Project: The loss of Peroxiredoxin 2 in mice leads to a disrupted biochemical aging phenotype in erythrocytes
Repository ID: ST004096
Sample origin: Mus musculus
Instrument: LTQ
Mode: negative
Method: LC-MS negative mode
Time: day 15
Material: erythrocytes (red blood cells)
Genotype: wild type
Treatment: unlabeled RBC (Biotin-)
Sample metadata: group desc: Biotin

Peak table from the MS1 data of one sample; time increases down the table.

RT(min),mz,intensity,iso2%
6.16,360.1,8.3e3,-
6.16,100.2,6.8e3,-
6.16,464.1,6.8e3,-
6.16,680.8,6.4e3,-
6.16,666.7,5.9e3,-
6.16,358.3,5.8e3,-
6.16,929.7,4.3e3,-
6.16,349.4,3.9e3,-
6.16,426.4,3.0e3,-
6.16,945.9,2.6e3,-
6.16,110.2,2.6e3,-
6.16,211.1,1.5e4,-
6.16,802.4,1.3e4,-
6.16,181.1,8.5e3,-
6.16,441.0,8.4e3,-
6.16,721.7,7.8e3,-
6.16,774.6,7.1e3,-
6.16,438.5,5.9e3,-
6.16,371.9,5.6e3,-
6.16,304.3,5.0e3,-
6.16,562.6,4.9e3,-
6.16,380.4,4.9e3,-
6.16,385.4,4.8e3,-
6.16,595.6,4.7e3,-
6.16,492.6,4.5e3,-
6.16,808.5,3.7e3,-
6.16,247.2,3.6e3,-
6.16,564.3,3.4e3,-
6.16,907.9,2.8e3,-
6.16,521.5,2.5e3,-
6.16,323.5,2.5e3,-
6.16,931.6,2.3e3,-
6.17,280.4,1.3e4,-
6.17,353.1,1.2e4,-
6.17,887.0,6.8e3,-
6.17,344.2,5.3e3,-
6.17,387.8,5.3e3,-
6.17,606.8,3.4e3,-
6.17,491.4,3.2e3,-
6.17,306.6,2.7e3,-
